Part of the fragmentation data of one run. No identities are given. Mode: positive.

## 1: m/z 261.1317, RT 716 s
Very strong, over 50%: 261.128
Medium, 4 to 15%: 210.887 / 206.013 / 200.064 / 166.988
Weak, up to 4%: 150.057

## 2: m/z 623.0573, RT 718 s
Very strong, over 50%: 623.048 / 456.000
Strong, 15 to 50%: 601.994 / 558.009 / 540.031 / 527.356 / 477.965 / 475.990 / 418.975 / 402.041 / 390.191 / 373.980 / 354.959 / 321.961 / 311.937 / 308.944 / 289.954 / 282.998 / 270.008 / 245.096 / 226.957 / 176.076

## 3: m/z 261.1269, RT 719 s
Very strong, over 50%: 215.130 / 174.866

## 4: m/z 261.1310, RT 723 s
Very strong, over 50%: 261.128
Medium, 4 to 15%: 206.114

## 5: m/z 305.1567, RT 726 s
Very strong, over 50%: 303.166 / 233.065 / 137.013
Strong, 15 to 50%: 287.139 / 213.145 / 205.854 / 193.029 / 176.047

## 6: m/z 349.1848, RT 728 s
Very strong, over 50%: 349.184
Medium, 4 to 15%: 347.167 / 192.142 / 131.901
Weak, up to 4%: 306.226 / 299.070 / 291.135 / 164.012

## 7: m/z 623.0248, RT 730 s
Very strong, over 50%: 623.033 / 539.997
Strong, 15 to 50%: 477.981 / 475.978 / 455.977 / 393.967 / 267.945
Medium, 4 to 15%: 558.038 / 558.002 / 540.101 / 478.030 / 477.942 / 476.050 / 413.981 / 353.913 / 351.942 / 329.958 / 291.945 / 289.957 / 287.969 / 227.946 / 167.991

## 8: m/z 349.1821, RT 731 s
Very strong, over 50%: 349.186
Medium, 4 to 15%: 347.266 / 347.167 / 209.125 / 203.914
Weak, up to 4%: 347.136 / 236.107 / 170.972

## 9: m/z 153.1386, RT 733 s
Very strong, over 50%: 153.136
Strong, 15 to 50%: 137.092
Medium, 4 to 15%: 136.094 / 135.026 / 125.125 / 125.103 / 124.082 / 111.093 / 110.084 / 96.078 / 95.061

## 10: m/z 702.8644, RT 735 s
Very strong, over 50%: 226.949
Strong, 15 to 50%: 158.965
Medium, 4 to 15%: 430.905 / 362.924 / 227.953

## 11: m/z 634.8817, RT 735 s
Very strong, over 50%: 226.949
Strong, 15 to 50%: 158.966
Medium, 4 to 15%: 547.481 / 485.254 / 365.197 / 276.133 / 227.949 / 221.129 / 158.927

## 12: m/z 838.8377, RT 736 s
Very strong, over 50%: 226.950
Strong, 15 to 50%: 430.900 / 362.937 / 294.937
Medium, 4 to 15%: 767.421 / 530.888 / 501.712 / 498.926 / 430.949 / 408.857 / 380.826 / 363.943 / 361.852 / 356.952 / 320.899 / 244.995 / 228.939 / 227.978 / 210.058 / 200.946 / 191.949 / 171.117

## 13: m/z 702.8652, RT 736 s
Very strong, over 50%: 226.950
Strong, 15 to 50%: 158.957
Medium, 4 to 15%: 689.367 / 678.067 / 656.039 / 641.703 / 574.212 / 509.732 / 500.199 / 497.252 / 496.093 / 469.013 / 448.966 / 352.883 / 291.901 / 289.907 / 244.995 / 228.954 / 227.957 / 227.239 / 218.914 / 151.003

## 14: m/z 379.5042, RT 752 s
Very strong, over 50%: 115.959
Strong, 15 to 50%: 375.970 / 366.731 / 362.880 / 318.266 / 308.020 / 307.984 / 290.791 / 287.835 / 272.804 / 233.986 / 230.896 / 221.102 / 202.897 / 116.953
Medium, 4 to 15%: 316.943 / 308.966 / 296.902 / 295.845 / 238.943 / 188.907 / 133.967

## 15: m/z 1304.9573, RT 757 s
Very strong, over 50%: 701.955
Strong, 15 to 50%: 1304.959 / 713.983 / 713.944 / 711.946 / 703.964 / 702.939 / 683.912 / 622.033
Medium, 4 to 15%: 778.073 / 705.991 / 686.951 / 685.898 / 684.945 / 683.973 / 683.859 / 644.009 / 630.644 / 622.689 / 408.803 / 405.815 / 290.924

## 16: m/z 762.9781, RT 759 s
Very strong, over 50%: 677.967
Strong, 15 to 50%: 740.008 / 739.964 / 722.998 / 722.097 / 721.997 / 721.947 / 712.155 / 711.544 / 706.020 / 695.992 / 678.975 / 677.896 / 676.958 / 675.189 / 627.930 / 613.984 / 603.042 / 602.047 / 602.002 / 540.003 / 214.938

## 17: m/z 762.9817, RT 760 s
Very strong, over 50%: 695.977 / 677.964 / 602.038
Strong, 15 to 50%: 739.973 / 721.975 / 721.872 / 696.960 / 678.976 / 675.977 / 603.032 / 602.004 / 540.024 / 522.195 / 500.025 / 415.976 / 250.836
Medium, 4 to 15%: 622.013 / 545.619 / 491.270 / 435.983 / 354.315 / 156.891

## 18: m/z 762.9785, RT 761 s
Very strong, over 50%: 721.970 / 677.959
Strong, 15 to 50%: 739.956 / 705.980 / 695.974 / 694.993 / 678.967 / 602.014 / 582.023 / 539.978 / 277.942 / 230.889
Medium, 4 to 15%: 748.669 / 696.975 / 648.735 / 622.025 / 477.990 / 355.067 / 314.843 / 269.937 / 157.895 / 146.053

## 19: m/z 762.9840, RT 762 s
Very strong, over 50%: 721.954 / 677.969
Strong, 15 to 50%: 739.971 / 722.948 / 705.979 / 699.005 / 695.973 / 693.951 / 622.037 / 602.066 / 602.028 / 540.005 / 533.164 / 525.151 / 524.940 / 502.116 / 381.816 / 378.851 / 299.057 / 250.945 / 214.907 / 159.963

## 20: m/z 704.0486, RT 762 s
Very strong, over 50%: 644.009
Medium, 4 to 15%: 691.617 / 690.116 / 675.709 / 665.987 / 659.992 / 645.002 / 623.018 / 575.941 / 574.736 / 571.655 / 564.657 / 539.708 / 519.784 / 495.731 / 491.341 / 388.819 / 382.935 / 379.326 / 282.978 / 188.018 / 151.957

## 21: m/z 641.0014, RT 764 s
Very strong, over 50%: 602.012
Strong, 15 to 50%: 622.012 / 619.963 / 604.021 / 602.065 / 597.342 / 581.999 / 561.058 / 545.779 / 540.016 / 528.704 / 519.987 / 512.785 / 460.797 / 450.231 / 425.698 / 410.469 / 382.756 / 356.894 / 316.790 / 167.952 / 165.167

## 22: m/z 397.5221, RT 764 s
Very strong, over 50%: 115.958
Strong, 15 to 50%: 392.015 / 298.979 / 297.976 / 295.982 / 256.884 / 151.983 / 133.968 / 113.966
Medium, 4 to 15%: 393.969 / 366.995 / 336.998 / 318.826 / 308.965 / 304.990 / 286.968 / 277.968 / 175.988 / 161.946 / 160.960 / 157.984 / 116.972

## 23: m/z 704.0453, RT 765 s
Very strong, over 50%: 643.984
Strong, 15 to 50%: 644.033 / 622.045 / 602.024 / 565.806 / 531.883 / 466.769
Medium, 4 to 15%: 686.278 / 682.554 / 641.908 / 641.419 / 608.089 / 602.848 / 569.931 / 533.612 / 500.869 / 478.977 / 373.961 / 291.931 / 250.932 / 248.908 / 232.924

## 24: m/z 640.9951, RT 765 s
Very strong, over 50%: 602.012 / 582.024 / 575.950 / 573.950 / 559.723 / 556.742 / 539.765 / 522.990 / 520.654 / 518.805 / 441.169 / 435.994 / 345.139 / 238.159 / 222.916
Strong, 15 to 50%: 596.178 / 583.839 / 569.955 / 559.005 / 479.664 / 395.833 / 134.893

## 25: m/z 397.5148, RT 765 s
Very strong, over 50%: 115.957
Strong, 15 to 50%: 373.987 / 316.941 / 277.937 / 268.925 / 229.924 / 133.975
Medium, 4 to 15%: 393.965 / 390.989 / 371.973 / 360.854 / 355.957 / 355.199 / 349.948 / 331.953 / 305.986 / 290.886 / 288.937 / 286.960 / 273.835 / 271.920 / 129.041

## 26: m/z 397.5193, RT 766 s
Very strong, over 50%: 133.973 / 115.964
Strong, 15 to 50%: 395.969 / 376.959 / 375.974 / 375.945 / 369.822 / 331.957 / 313.930 / 296.938 / 290.929 / 270.911 / 269.907 / 256.961 / 229.915 / 185.795 / 184.967 / 183.967 / 131.974 / 128.005 / 113.968 / 97.990

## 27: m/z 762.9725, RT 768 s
Very strong, over 50%: 677.990
Strong, 15 to 50%: 724.953 / 722.972 / 722.944 / 721.995 / 719.974 / 695.961 / 625.185 / 623.058 / 622.885 / 604.047 / 602.025 / 551.951 / 538.769 / 413.880 / 332.925
Medium, 4 to 15%: 740.967 / 622.033 / 589.606 / 372.961 / 349.925 / 336.934

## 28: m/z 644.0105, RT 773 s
Very strong, over 50%: 602.044 / 599.975 / 594.982 / 541.003 / 479.787 / 467.667 / 418.945 / 394.959 / 392.826 / 303.830 / 174.902
Strong, 15 to 50%: 639.941 / 622.043 / 601.980 / 601.948 / 543.688 / 536.792 / 522.034 / 480.757 / 465.992 / 416.948 / 352.053

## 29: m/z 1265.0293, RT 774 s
Very strong, over 50%: 644.017
Strong, 15 to 50%: 622.014
Medium, 4 to 15%: 1232.496 / 1226.636 / 1215.636 / 1201.591 / 1146.291 / 872.344 / 861.979 / 831.133 / 705.999 / 629.819 / 624.012 / 623.025 / 503.874 / 483.801 / 370.867 / 158.958

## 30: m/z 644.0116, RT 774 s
Very strong, over 50%: 644.011
Strong, 15 to 50%: 641.318 / 602.017
Medium, 4 to 15%: 639.972 / 601.977 / 582.064 / 579.991 / 540.003 / 539.633 / 535.902 / 529.084 / 520.997 / 477.955 / 475.695 / 437.862 / 428.997 / 411.812 / 357.795 / 290.795 / 270.984 / 265.924 / 228.972

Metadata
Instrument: maXis
Sample: method: C18 reversed phase, ESI positive, maXis Q-TOF; material: sulfamethazine, sulfamethizole, sulfachloropyridazine, sulfadimethoxine, amitriptyline, coumarin-314; run type: standard
Project: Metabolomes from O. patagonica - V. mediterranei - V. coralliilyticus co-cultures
